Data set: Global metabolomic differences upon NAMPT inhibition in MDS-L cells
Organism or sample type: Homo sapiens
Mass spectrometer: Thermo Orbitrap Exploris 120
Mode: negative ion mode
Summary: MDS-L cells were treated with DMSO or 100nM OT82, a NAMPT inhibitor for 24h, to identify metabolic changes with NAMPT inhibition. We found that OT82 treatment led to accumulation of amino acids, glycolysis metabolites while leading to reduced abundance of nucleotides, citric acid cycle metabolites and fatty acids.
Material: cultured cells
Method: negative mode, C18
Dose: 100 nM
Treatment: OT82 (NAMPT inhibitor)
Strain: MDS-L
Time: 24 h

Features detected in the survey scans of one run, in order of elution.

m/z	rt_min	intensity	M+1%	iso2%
158.386	3.73	3.5e4	-	-
88.004	3.73	2.8e5	-	-
371.138	3.73	5.3e4	-	-
759.509	3.73	4.8e4	-	-
678.552	3.73	4.2e4	-	-
269.249	3.73	4.1e4	-	-
535.402	3.73	8.0e4	-	-
198.932	3.74	1.6e5	-	-
281.249	3.74	9.4e4	-	-
101.934	3.74	8.0e4	-	-
403.289	3.74	4.5e4	-	-
85.004	3.74	4.5e4	-	-
144.923	3.74	1.6e5	-	-
261.098	3.74	1.1e5	-	-
181.014	3.74	1.1e5	-	-
241.072	3.74	7.2e4	-	-
165.019	3.75	3.8e5	-	-
136.863	3.75	3.2e5	-	-
174.887	3.75	2.2e5	-	-
593.373	3.75	2.2e5	-	-
365.164	3.75	1.9e5	-	-
403.325	3.75	1.8e5	-	-
143.071	3.75	1.7e5	-	-
72.993	3.75	1.5e5	-	-
184.916	3.75	1.4e5	-	-
257.846	3.75	1.4e5	-	-
579.358	3.75	1.3e5	-	-
453.271	3.75	1.3e5	-	-
129.019	3.75	1.3e5	-	-
207.106	3.75	1.3e5	-	-
245.067	3.75	1.0e5	-	-
83.025	3.75	9.8e4	-	-
157.886	3.75	9.3e4	-	-
313.129	3.75	8.6e4	-	-
143.035	3.75	8.5e4	-	-
176.884	3.75	8.2e4	-	-
237.098	3.75	8.0e4	-	-
345.028	3.75	7.7e4	-	-
114.020	3.75	6.8e4	-	-
164.035	3.75	6.7e4	-	-
299.114	3.75	6.2e4	-	-
104.954	3.75	5.6e4	-	-
357.155	3.75	5.1e4	-	-
205.072	3.75	5.0e4	-	-
83.050	3.75	4.4e4	-	-
93.001	3.75	4.3e4	-	-
245.103	3.75	4.0e5	-	-
473.385	3.75	3.9e5	25	-
94.981	3.75	3.9e5	-	-
248.080	3.75	3.5e5	23	-
887.565	3.75	3.4e5	51	-
285.083	3.75	3.3e5	-	-
273.098	3.75	3.2e5	-	-
175.061	3.75	2.9e5	-	-
140.986	3.75	2.7e5	-	-
203.056	3.75	2.5e5	-	-
187.061	3.75	2.3e5	-	-
227.093	3.75	2.2e5	-	-
152.986	3.75	2.1e5	-	-
189.077	3.75	2.1e5	-	-
179.035	3.75	2.1e5	-	-
97.066	3.75	2.0e5	-	-
835.535	3.75	1.8e5	82	-
168.034	3.75	1.8e5	-	-
189.040	3.75	1.7e5	-	-
215.056	3.75	1.7e5	-	-
533.352	3.75	1.6e5	33	-
229.072	3.75	1.6e5	-	-
467.287	3.75	1.5e5	35	-
259.082	3.75	1.4e5	-	-
850.490	3.75	1.4e5	72	-
201.040	3.75	1.3e5	-	-
876.506	3.75	1.3e5	61	-
516.391	3.75	1.2e5	43	-
885.549	3.75	1.2e5	48	-
102.020	3.75	1.2e5	-	-
275.114	3.75	1.1e5	-	-
331.140	3.75	1.0e5	-	-
898.490	3.75	1.0e5	-	-
347.135	3.75	1.0e5	-	-
701.594	3.75	1.0e5	-	-
183.066	3.75	9.6e4	-	-
271.082	3.75	8.8e4	-	-
580.359	3.75	8.7e4	-	-
303.145	3.75	8.7e4	-	-
243.051	3.75	8.7e4	-	-
221.082	3.75	8.6e4	-	-
170.007	3.75	8.5e4	-	-
346.993	3.75	8.5e4	-	-
99.045	3.75	8.1e4	-	-
194.049	3.75	7.8e4	-	-
315.109	3.75	7.7e4	-	-
136.862	3.75	7.5e4	-	-
359.171	3.75	7.0e4	-	-
687.579	3.75	6.9e4	-	-
233.103	3.75	6.7e4	-	-
484.229	3.75	6.4e4	-	-
207.030	3.75	6.4e4	-	-
144.067	3.75	6.2e4	-	-
257.067	3.75	6.2e4	-	-
383.317	3.75	6.1e4	-	-
521.387	3.75	6.0e4	-	-
160.062	3.75	6.0e4	-	-
874.491	3.75	5.7e4	-	-
169.087	3.75	5.6e4	-	-
407.266	3.75	5.6e4	-	-
597.368	3.75	5.5e4	-	-
698.974	3.75	5.4e4	-	-
187.025	3.75	4.8e4	-	-
157.872	3.75	4.0e4	-	-
389.182	3.75	4.0e4	-	-
129.056	3.76	4.0e5	-	-
134.866	3.76	3.6e5	-	-
259.119	3.76	3.0e5	-	-
299.099	3.76	3.0e5	-	-
883.534	3.76	2.9e5	45	-
103.004	3.76	2.7e5	-	-
138.971	3.76	2.4e5	-	-
417.341	3.76	2.2e5	-	-
213.077	3.76	2.0e5	-	-
172.958	3.76	2.0e5	-	-
217.072	3.76	2.0e5	-	-
273.134	3.76	1.8e5	-	-
243.087	3.76	1.8e5	-	-
157.051	3.76	1.8e5	-	-
116.035	3.76	1.8e5	-	-
833.518	3.76	1.7e5	68	-
231.124	3.76	1.6e5	-	-
317.124	3.76	1.5e5	-	-
863.565	3.76	1.5e5	55	-
287.114	3.76	1.5e5	-	-
161.100	3.76	1.5e5	-	-
185.082	3.76	1.5e5	-	-
247.082	3.76	1.5e5	-	-
241.108	3.76	1.5e5	-	-
171.066	3.76	1.5e5	-	-
271.119	3.76	1.5e5	-	-
185.043	3.76	1.4e5	-	-
255.088	3.76	1.4e5	-	-
127.040	3.76	1.3e5	-	-
217.108	3.76	1.3e5	-	-
301.129	3.76	1.3e5	-	-
315.145	3.76	1.2e5	-	-
861.549	3.76	1.2e5	73	-
185.046	3.76	1.2e5	-	-
459.045	3.76	1.1e5	-	-
163.040	3.76	1.1e5	-	-
79.030	3.76	1.1e5	-	-
301.093	3.76	1.1e5	-	-
289.093	3.76	1.1e5	-	-
303.109	3.76	1.0e5	-	-
433.335	3.76	9.8e4	-	-
196.023	3.76	9.4e4	-	-
154.966	3.76	9.4e4	-	-
285.134	3.76	9.3e4	-	-
171.048	3.76	9.3e4	-	-
331.013	3.76	9.2e4	-	-
159.030	3.76	8.8e4	-	-
219.087	3.76	8.7e4	-	-
411.170	3.76	8.3e4	-	-
232.925	3.76	8.3e4	-	-
132.030	3.76	8.3e4	-	-
257.139	3.76	8.2e4	-	-
807.503	3.76	8.1e4	79	-
199.061	3.76	7.6e4	-	-
617.482	3.76	7.5e4	-	-
255.124	3.76	7.5e4	-	-
285.098	3.76	7.5e4	-	-
145.087	3.76	7.4e4	-	-
577.433	3.76	7.4e4	-	-
146.046	3.76	7.4e4	-	-
343.140	3.76	7.2e4	-	-
269.103	3.76	7.2e4	-	-
247.119	3.76	7.2e4	-	-
142.925	3.76	6.3e4	-	-
156.001	3.76	6.1e4	-	-
233.067	3.76	6.0e4	-	-
137.024	3.76	5.9e4	-	-
859.533	3.76	5.8e4	-	-
87.020	3.76	5.7e4	-	-
261.134	3.76	5.7e4	-	-
333.119	3.76	5.6e4	-	-
333.156	3.76	5.5e4	-	-
359.135	3.76	5.4e4	-	-
340.000	3.76	5.3e4	-	-
111.009	3.76	4.8e4	-	-
361.150	3.76	4.7e4	-	-
373.150	3.76	4.3e4	-	-
222.121	3.76	4.1e4	-	-
393.374	3.76	3.9e4	-	-
810.529	3.76	3.8e5	48	18
786.529	3.76	3.1e5	52	-
131.035	3.76	2.8e5	-	-
115.040	3.76	2.6e5	-	-
257.103	3.76	2.2e5	-	-
137.036	3.76	2.2e5	-	-
227.961	3.76	2.1e5	-	-
121.030	3.76	2.0e5	-	-
161.936	3.76	2.0e5	-	-
341.109	3.76	1.6e5	-	-
